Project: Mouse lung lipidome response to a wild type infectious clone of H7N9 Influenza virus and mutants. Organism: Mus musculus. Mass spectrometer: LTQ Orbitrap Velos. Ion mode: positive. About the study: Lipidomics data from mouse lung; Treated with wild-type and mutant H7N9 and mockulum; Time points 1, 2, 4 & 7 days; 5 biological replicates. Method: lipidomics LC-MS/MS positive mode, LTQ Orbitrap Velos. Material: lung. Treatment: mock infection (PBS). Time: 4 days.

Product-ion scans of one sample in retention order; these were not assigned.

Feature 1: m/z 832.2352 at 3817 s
m/z 429.087   5; 418.993   5; 415.035   22; 400.983   9; 359.027   25; 355.068   100; 344.975   10; 341.016   16; 326.963   3; 299.060   46; 285.008   27; 281.050   33; 266.997   4; 239.094   20; 225.042   18; 221.083   40; 184.072   3; 167.054   7; 149.044   32.

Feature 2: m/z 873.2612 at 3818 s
m/z 856.048   36; 855.397   24; 854.765   67; 836.916   17; 830.634   17; 829.534   40; 827.879   21; 814.603   65; 813.686   100; 812.734   32; 731.635   35; 688.689   13; 687.697   25; 617.555   18; 616.501   23; 609.792   11; 599.544   66; 597.436   15; 589.717   22; 577.612   22; 275.153   11; 184.193   37.

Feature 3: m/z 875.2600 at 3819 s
m/z 857.890   16; 857.073   15; 832.744   55; 831.691   100; 830.048   5; 815.926   5; 812.877   3; 796.953   4; 751.771   5; 734.683   43; 733.665   92; 730.589   4; 711.783   3; 637.771   4; 605.767   2; 601.756   7; 593.720   3; 577.628   4; 575.664   3; 573.656   4; 506.296   2; 222.014   3.

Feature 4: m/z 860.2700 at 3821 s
m/z 843.715   59; 842.870   38; 841.969   80; 817.632   37; 816.754   37; 814.957   31; 804.421   42; 803.407   33; 801.655   100; 800.692   93; 773.740   72; 772.680   56; 719.722   27; 677.617   22; 675.714   97; 674.742   97; 603.482   40; 576.995   54; 503.157   33; 355.175   54; 207.979   26; 184.078   22.

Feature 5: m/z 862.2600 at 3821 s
m/z 844.825   38; 816.902   14; 803.637   100; 802.692   90; 775.727   35; 678.859   10; 677.734   48; 655.748   26; 616.561   10; 590.664   38; 589.731   26; 578.512   10; 577.413   14; 576.462   10; 575.454   10; 564.564   20; 563.638   42; 561.499   30; 549.632   14; 548.503   10; 547.522   18; 208.074   12.

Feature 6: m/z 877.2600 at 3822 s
m/z 860.787   24; 859.664   86; 842.815   51; 841.847   46; 841.055   11; 834.805   20; 833.670   40; 832.860   14; 817.743   27; 813.551   13; 800.608   10; 736.734   87; 735.752   100; 631.720   9; 605.654   26; 604.651   13; 603.534   35; 601.631   9; 577.662   17; 571.704   10; 549.625   30; 184.126   19.

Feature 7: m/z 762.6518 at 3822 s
m/z 745.732   3; 744.807   3; 717.865   2; 663.456   29; 621.680   10; 607.437   3; 577.602   15; 184.999   3; 183.995   100.

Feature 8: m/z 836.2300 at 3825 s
m/z 776.587   30; 653.601   37; 652.596   100; 417.033   20; 361.023   23; 359.060   24; 358.066   33; 357.065   98; 356.069   48; 355.068   52; 301.057   35; 299.060   32; 287.005   22; 285.008   20; 283.047   23; 281.050   26; 239.093   24; 225.042   20; 223.079   23; 222.083   19; 221.083   45; 149.044   50.

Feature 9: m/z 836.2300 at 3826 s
m/z 819.431   5; 777.641   50; 776.646   100; 651.566   12; 507.189   9; 506.164   8; 505.109   12; 504.255   5; 433.077   6; 432.160   6; 431.082   12; 359.053   23; 358.058   35; 357.037   82; 356.047   46; 355.052   45; 284.002   5; 282.990   18; 282.028   12; 281.055   15; 268.973   7; 266.967   7.

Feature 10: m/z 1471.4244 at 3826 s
m/z 1359.957   5; 951.458   10; 925.769   13; 898.611   20; 897.590   24; 875.564   5; 874.547   22; 873.651   100; 871.581   22; 852.774   21; 849.480   6; 762.709   8; 599.530   11; 593.316   7.

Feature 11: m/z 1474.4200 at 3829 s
m/z 1211.908   2; 900.460   3; 898.553   2; 883.804   3; 875.621   93; 874.530   9; 873.575   100; 872.902   3; 857.700   4; 855.396   2; 847.626   4; 821.462   3; 602.709   3; 601.688   33; 600.951   7; 599.565   25.

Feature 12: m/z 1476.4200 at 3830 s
m/z 1194.838   5; 1093.323   4; 902.699   6; 880.129   7; 878.406   13; 877.558   36; 876.590   71; 875.573   55; 874.579   100; 873.627   27; 872.309   3; 856.589   15; 855.978   10; 832.515   7; 809.878   3; 603.547   22; 602.634   45; 601.876   13; 600.747   16; 599.616   7; 573.971   4.

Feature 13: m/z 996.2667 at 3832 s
m/z 978.928   3; 977.959   5; 964.373   2; 681.263   5; 607.174   6; 533.290   5; 519.130   4; 503.165   5; 459.212   7; 445.130   6; 429.130   11; 385.216   6; 371.161   12; 355.046   14; 341.035   5; 311.042   17; 281.072   5; 267.064   4; 237.038   100; 207.070   4.

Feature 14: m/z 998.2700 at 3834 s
m/z 311.093   4; 239.074   16; 238.078   23; 237.078   100; 223.061   4; 207.128   2; 193.863   2; 108.049   2; 94.127   2.

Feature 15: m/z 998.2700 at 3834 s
m/z 981.099   5; 836.780   6; 835.770   13; 683.343   7; 682.266   5; 609.320   5; 535.271   7; 445.186   9; 387.202   6; 385.142   5; 373.179   7; 371.092   9; 356.133   7; 355.120   10; 341.061   6; 313.127   5; 312.179   6; 311.147   18; 281.119   5; 239.097   26; 238.013   27; 237.065   100.

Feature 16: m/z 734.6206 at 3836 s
m/z 717.643   100; 699.646   13; 629.629   68; 601.582   86; 593.709   3; 573.562   7; 547.524   4; 463.455   3; 461.487   8; 439.419   5; 438.047   3; 437.375   66; 435.343   59; 409.329   16; 407.348   33; 263.198   3; 183.999   85.

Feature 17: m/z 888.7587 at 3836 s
m/z 871.759   29; 870.635   18; 853.862   15; 843.760   100; 842.966   10; 829.628   70; 825.835   11; 801.532   9; 705.694   11; 703.715   9; 617.568   17; 615.507   23; 601.572   34; 591.553   27; 590.577   9; 589.526   79; 587.477   63; 575.564   31; 573.510   15; 563.565   25; 561.448   22; 549.582   9.

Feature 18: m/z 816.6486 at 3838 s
m/z 799.782   6; 798.692   5; 758.698   2; 757.657   3; 632.651   3; 589.538   3; 561.585   4; 184.992   13; 184.017   100.

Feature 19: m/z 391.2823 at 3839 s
m/z 373.266   11; 279.887   2; 279.127   100; 278.191   3; 260.991   23; 233.200   2; 166.967   23; 148.949   92; 113.068   34; 71.081   12.

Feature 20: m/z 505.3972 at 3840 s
m/z 496.818   15; 488.403   20; 487.409   100; 486.523   13; 477.492   5; 469.529   8; 463.448   5; 460.304   30; 459.528   12; 447.164   8; 445.312   14; 442.304   6; 417.121   25; 416.010   10; 399.135   5; 342.988   16; 341.040   7; 284.064   6; 282.973   75; 282.068   32; 280.971   36; 221.078   11.

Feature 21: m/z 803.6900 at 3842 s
m/z 786.782   2; 785.740   29; 784.912   10; 760.578   10; 759.594   7; 747.308   4; 679.629   3; 662.669   31; 661.696   3; 575.605   7; 549.536   6; 547.545   10; 521.534   2; 185.937   7; 184.976   24; 183.997   100.

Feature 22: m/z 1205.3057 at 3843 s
m/z 1189.101   27; 1188.155   100; 1171.109   26; 1152.115   27; 1146.068   39; 1142.083   26; 960.892   26; 954.577   27; 927.602   37; 761.480   28; 447.184   30; 445.187   98; 431.087   33; 429.237   88; 372.130   29; 371.159   73; 356.112   34; 355.139   78; 341.040   32; 326.843   28; 281.082   58; 266.992   31.

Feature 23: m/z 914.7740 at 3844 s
m/z 897.809   16; 896.844   22; 895.861   4; 879.790   13; 869.755   100; 856.709   7; 855.686   47; 854.766   7; 851.844   7; 731.687   8; 632.575   5; 617.544   11; 616.577   8; 615.563   54; 613.529   11; 601.567   20; 599.625   6; 591.567   5; 589.509   52; 587.532   56; 575.568   13; 573.528   15.

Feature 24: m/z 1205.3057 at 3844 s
m/z 1188.159   21; 1187.166   94; 1176.137   20; 1167.909   17; 1145.960   19; 1142.278   15; 1118.994   23; 1080.936   20; 1020.766   15; 446.168   43; 445.228   51; 430.143   37; 429.163   100; 371.339   71; 356.105   40; 355.233   57; 342.106   41; 341.112   48; 326.033   27; 324.952   27; 281.151   27; 268.078   18.

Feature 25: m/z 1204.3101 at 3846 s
m/z 1186.089   23; 1168.068   12; 1145.893   13; 1107.054   18; 1013.848   11; 923.953   12; 835.836   11; 783.853   11; 776.648   17; 768.748   13; 763.917   11; 739.944   12; 609.505   13; 519.318   28; 503.197   27; 445.244   100; 429.171   40; 371.187   50; 355.124   68; 341.087   29; 325.067   19; 249.013   18.

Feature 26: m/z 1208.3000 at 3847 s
m/z 1190.305   100; 1167.011   28; 1146.522   32; 1090.119   49; 896.441   40; 878.039   29; 815.353   50; 602.639   31; 505.251   90; 447.115   39; 445.148   32; 430.148   51; 429.074   30; 373.164   46; 372.190   32; 359.279   31; 356.160   53; 355.082   44; 341.059   47; 326.106   43; 325.017   50; 268.001   54.

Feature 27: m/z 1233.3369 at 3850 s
m/z 1216.195   44; 1215.406   29; 1205.407   65; 1175.748   24; 1171.640   25; 1151.887   100; 1146.428   20; 1091.224   82; 1082.260   36; 1046.958   39; 1016.070   23; 953.628   34; 863.440   34; 855.969   37; 787.713   29; 647.467   21; 624.409   46; 551.350   42; 429.943   29; 428.888   28; 371.178   65; 341.972   22.

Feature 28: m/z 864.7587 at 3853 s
m/z 805.559   11; 801.428   4; 682.965   4; 681.572   57; 661.839   4; 659.591   38; 631.506   4; 615.619   4; 592.082   4; 408.068   4; 317.207   7; 249.892   4; 224.214   4; 207.996   19; 184.072   100; 146.981   91; 125.106   4; 124.999   6; 123.117   5; 120.966   5; 95.877   4; 95.085   6.

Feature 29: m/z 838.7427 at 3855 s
m/z 779.617   17; 779.497   3; 778.601   14; 773.538   13; 761.502   5; 655.624   40; 655.536   16; 654.609   40; 653.604   5; 633.575   18; 632.632   2; 521.256   3; 207.997   5; 184.072   100; 146.981   61; 124.999   3; 95.085   3.

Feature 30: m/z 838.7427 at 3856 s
m/z 821.763   2; 820.802   2; 791.610   16; 780.644   7; 779.646   100; 778.727   69; 777.726   5; 761.595   6; 697.687   8; 655.623   11; 654.651   3; 653.633   40; 593.547   2; 583.521   2; 565.531   4; 564.535   3; 551.543   2; 184.022   4.

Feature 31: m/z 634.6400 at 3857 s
m/z 634.639   4; 616.630   7; 615.624   3; 369.390   4; 368.387   2; 284.284   7; 283.281   25; 282.278   22; 268.299   5; 266.274   30; 265.271   100; 264.267   86; 254.274   3; 253.271   12; 252.267   12; 95.085   2.

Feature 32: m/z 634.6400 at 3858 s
m/z 616.665   68; 615.708   100; 604.706   10; 603.710   14; 369.432   5; 368.402   4; 283.234   7; 282.262   7; 266.221   10; 265.248   57; 264.273   52.

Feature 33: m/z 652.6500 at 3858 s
m/z 635.534   8; 634.666   100; 616.607   5; 607.573   5; 589.620   4; 311.342   4; 297.306   4.

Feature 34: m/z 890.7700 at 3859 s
m/z 872.769   29; 845.809   84; 844.922   14; 831.684   63; 827.779   100; 707.746   13; 635.611   16; 619.560   22; 617.559   24; 616.697   14; 611.561   13; 601.697   15; 591.550   48; 590.607   13; 589.599   24; 577.600   31; 576.601   17; 575.666   38; 573.591   18; 571.614   15; 563.615   15; 547.558   13.

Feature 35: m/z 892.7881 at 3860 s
m/z 637.476   3; 636.466   2; 635.461   5; 611.461   5; 609.445   4; 575.501   3; 318.210   2; 317.207   12; 184.072   100; 124.999   4.

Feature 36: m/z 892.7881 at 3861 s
m/z 874.774   8; 847.782   4; 833.700   4; 829.755   88; 811.860   8; 810.710   3; 637.512   5; 636.547   3; 635.553   5; 611.520   6; 609.490   3; 601.549   13; 593.613   4; 591.531   6; 577.576   6; 576.502   3; 575.517   100; 573.540   44; 549.530   31; 547.495   33; 317.238   4; 183.991   6.

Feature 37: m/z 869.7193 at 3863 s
m/z 869.715   100; 641.508   2; 615.492   8; 614.480   1; 613.478   12; 612.466   1; 597.483   4; 589.478   3; 587.461   6; 575.501   3; 571.467   1; 549.484   2; 321.239   5; 295.223   4; 293.208   2; 185.076   6; 184.072   61; 124.999   2; 95.085   2.

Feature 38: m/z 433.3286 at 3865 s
m/z 416.285   7; 415.365   20; 414.493   4; 373.459   3; 370.358   3; 345.200   4; 322.952   27; 322.145   3; 320.934   39; 318.969   6; 307.169   24; 293.169   26; 289.107   100; 275.149   93; 273.967   5; 210.905   5; 208.934   3; 167.012   3; 148.973   17; 141.105   67; 127.083   57; 99.111   15.

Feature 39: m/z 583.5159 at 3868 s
m/z 566.592   24; 565.532   78; 538.485   14; 537.593   6; 525.455   19; 523.439   48; 520.579   21; 509.370   15; 495.103   8; 485.546   6; 469.367   6; 453.383   12; 395.247   8; 355.361   6; 351.272   7; 339.307   7; 327.232   32; 313.244   6; 285.226   100; 281.333   8; 267.182   63; 265.192   7.

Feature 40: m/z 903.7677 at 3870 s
m/z 887.771   97; 886.893   13; 885.862   2; 870.425   2; 869.731   100; 868.060   2; 859.787   9; 841.766   11; 773.753   3; 763.670   3; 633.568   4; 631.507   56; 613.608   7; 605.505   39; 604.652   2; 603.499   13; 587.593   5; 577.557   32; 575.580   3; 551.602   3; 293.209   2.

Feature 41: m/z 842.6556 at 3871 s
m/z 825.806   3; 824.854   15; 823.879   8; 795.547   4; 784.679   4; 783.659   5; 782.742   6; 757.609   9; 701.742   6; 657.644   19; 656.890   2; 614.619   3; 613.532   7; 599.557   2; 588.576   5; 587.501   8; 586.517   12; 585.494   16; 577.552   2; 559.453   4; 293.229   5; 183.973   100.

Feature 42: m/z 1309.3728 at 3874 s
m/z 1279.552   9; 1276.274   8; 1275.341   5; 1261.205   100; 1245.058   3; 1208.485   15; 1052.789   5; 1023.387   10; 829.710   11; 784.431   7; 669.435   6; 666.517   15; 631.687   9; 505.453   4; 431.003   12; 430.247   11; 369.277   23; 357.000   6; 356.065   9; 355.092   15; 327.187   3; 266.930   6.

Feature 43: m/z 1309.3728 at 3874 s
m/z 1292.686   7; 1291.308   12; 1279.215   9; 1274.336   43; 1261.320   8; 1260.306   100; 1259.430   30; 1258.232   8; 1222.220   7; 1136.087   7; 1053.100   7; 973.875   10; 809.889   11; 799.112   10; 594.167   6; 519.272   7; 504.200   12; 446.319   18; 430.144   17; 429.173   10; 407.244   12; 266.022   8.

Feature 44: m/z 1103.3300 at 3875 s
m/z 311.097   4; 281.055   2; 240.076   6; 239.074   20; 238.079   35; 237.078   100; 225.064   2; 225.043   2; 223.062   6; 207.068   2; 163.059   8; 149.045   3.

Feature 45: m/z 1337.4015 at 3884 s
m/z 1319.016   39; 1301.351   18; 1291.215   26; 1277.427   14; 1275.086   16; 1274.479   79; 1273.741   23; 1260.220   89; 1259.427   34; 1258.411   13; 1244.213   13; 884.962   13; 725.563   15; 695.872   18; 504.001   92; 445.304   45; 430.227   54; 429.154   100; 371.154   24; 355.110   98; 328.106   15; 281.141   21.

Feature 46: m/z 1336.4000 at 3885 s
m/z 1318.370   20; 1300.763   9; 1276.288   13; 1273.517   70; 1259.510   39; 1258.788   11; 1251.473   11; 1200.372   10; 1155.969   10; 1052.470   20; 951.755   10; 848.083   9; 826.877   12; 651.075   10; 577.224   17; 503.166   94; 445.117   22; 429.135   100; 371.106   10; 355.088   88; 341.156   24; 281.052   29.

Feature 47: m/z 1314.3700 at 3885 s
m/z 1297.448   100; 1292.449   37; 1158.545   93; 1061.148   37; 545.916   33; 354.912   32; 259.977   40; 150.934   30; 115.135   31.

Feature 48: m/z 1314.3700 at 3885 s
m/z 1279.343   45; 1265.486   100; 1264.713   62.

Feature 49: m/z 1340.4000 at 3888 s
m/z 1322.444   24; 1297.648   35; 1280.997   49; 1277.548   46; 1276.655   29; 1263.301   31; 1200.622   30; 1180.321   24; 1167.893   21; 1149.016   24; 1027.757   19; 519.259   20; 507.262   26; 505.058   61; 504.055   31; 431.191   100; 429.975   28; 416.135   23; 356.954   43; 343.081   25; 340.945   32; 281.159   26.

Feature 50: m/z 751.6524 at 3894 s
m/z 734.619   11; 733.585   27; 708.574   7; 707.573   5; 706.603   39; 695.608   12; 688.727   7; 677.579   5; 667.641   6; 653.644   6; 649.529   21; 627.626   100; 611.546   10; 610.498   10; 608.699   9; 552.568   8; 524.615   8; 391.263   10; 390.306   13; 388.306   6; 365.276   11; 364.252   14.

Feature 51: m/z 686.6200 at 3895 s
m/z 553.507   77; 552.503   24; 551.505   6; 431.086   8; 429.083   4; 413.351   88; 412.348   100; 411.344   39; 361.024   7; 360.029   3; 359.028   6; 357.066   6; 343.015   3; 341.016   4; 240.238   7; 239.236   6; 221.082   5; 149.044   3; 110.103   3; 109.101   5; 99.080   7; 95.085   5.

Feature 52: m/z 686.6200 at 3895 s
m/z 553.585   100; 552.596   35; 551.647   9; 431.122   4; 414.030   3; 413.359   63; 412.405   74; 411.436   30; 384.416   3.

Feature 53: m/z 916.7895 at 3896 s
m/z 899.885   18; 898.853   20; 881.687   25; 871.807   77; 870.809   10; 857.694   8; 853.925   22; 637.626   16; 635.604   20; 619.567   17; 618.508   13; 617.582   100; 616.566   12; 615.562   30; 614.552   9; 603.714   9; 601.648   20; 591.575   32; 589.577   76; 575.570   55; 573.648   16; 317.298   8.

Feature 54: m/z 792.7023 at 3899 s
m/z 775.758   13; 774.616   29; 762.734   10; 749.584   11; 733.635   5; 732.579   11; 729.887   11; 711.733   4; 694.717   4; 676.715   4; 668.754   8; 667.824   6; 651.634   100; 647.651   5; 607.735   70; 606.624   16; 605.705   18; 549.671   8; 538.672   5; 493.495   4; 185.110   10; 184.070   53.

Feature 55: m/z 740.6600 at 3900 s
m/z 723.710   26; 722.844   54; 704.688   11; 697.611   12; 695.525   43; 681.517   100; 625.578   28; 607.625   14; 603.592   10; 599.513   89; 597.484   31; 578.521   17; 575.548   9; 569.538   15; 487.514   25; 468.491   11; 467.415   9; 459.319   40; 440.465   21; 439.404   32; 438.502   11; 437.376   16.

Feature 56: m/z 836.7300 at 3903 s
m/z 819.778   22; 818.893   6; 778.654   23; 777.665   79; 776.695   92; 653.630   5; 652.617   5; 651.587   38; 591.546   37; 577.557   5; 565.551   40; 564.477   2; 563.513   100; 551.554   2; 550.522   2; 549.557   62; 537.482   20; 523.507   2.

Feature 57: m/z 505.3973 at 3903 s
m/z 497.025   17; 489.152   7; 488.443   22; 487.475   100; 486.763   11; 470.346   5; 469.443   6; 460.429   23; 448.528   9; 447.324   15; 445.359   17; 431.491   5; 421.352   7; 417.134   10; 375.340   9; 363.379   5; 323.125   5; 299.141   6; 283.000   20; 282.117   11; 281.100   21; 251.191   5.

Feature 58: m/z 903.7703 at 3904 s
m/z 886.821   44; 885.747   75; 884.924   40; 868.830   26; 867.959   42; 860.578   59; 858.786   100; 857.738   21; 844.660   43; 843.683   71; 840.804   20; 762.756   24; 741.558   26; 621.550   23; 604.546   88; 603.439   63; 601.648   26; 589.691   18; 578.524   17; 577.581   61; 575.500   25; 309.214   20.

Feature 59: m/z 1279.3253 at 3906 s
m/z 1263.136   52; 1262.388   77; 1220.189   35; 1205.984   25; 1192.349   26; 1181.048   23; 503.172   65; 447.153   31; 446.134   97; 445.201   81; 431.144   36; 430.182   20; 429.141   63; 373.159   28; 371.204   37; 357.157   64; 356.069   70; 355.051   100; 341.086   36; 325.000   78; 281.058   42; 268.091   24.

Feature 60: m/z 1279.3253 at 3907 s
m/z 1261.387   24; 1023.705   29; 999.776   17; 594.137   18; 577.200   20; 520.013   27; 503.142   23; 446.238   100; 445.081   99; 430.152   89; 429.087   94; 415.087   26; 372.300   33; 371.118   62; 356.045   40; 355.097   86; 341.946   20; 341.051   45; 326.040   41; 325.015   46; 323.114   30; 282.020   20.

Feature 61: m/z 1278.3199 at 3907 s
m/z 1261.281   10; 1260.433   10; 1219.995   11; 1218.504   8; 1131.902   9; 1088.406   11; 1036.058   9; 1021.796   7; 971.062   8; 948.049   12; 873.813   8; 667.239   8; 519.244   20; 503.218   34; 445.128   60; 429.139   100; 371.176   46; 355.079   78; 341.002   66; 325.037   10; 281.082   16; 267.020   10.

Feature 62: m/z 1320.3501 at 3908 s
m/z 1304.487   43; 1303.081   29; 1286.137   25; 1278.326   36; 1276.227   96; 1274.413   89; 1266.813   26; 1248.308   100; 1232.971   32; 1221.171   34; 1150.953   50; 1149.161   64; 1118.104   25; 1067.353   20; 1057.268   98; 955.798   56; 896.769   49; 793.752   40; 638.795   35; 626.656   39; 415.196   20; 331.145   25.

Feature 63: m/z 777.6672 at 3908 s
m/z 731.816   5; 716.267   4; 654.617   5; 653.600   75; 611.918   4; 537.177   4; 521.802   5; 517.399   5; 501.380   5; 418.189   4; 393.288   5; 385.271   9; 322.335   5; 287.153   4; 221.149   5; 209.216   4; 185.076   17; 184.072   100; 175.916   5; 173.103   5; 146.981   23; 98.068   5.
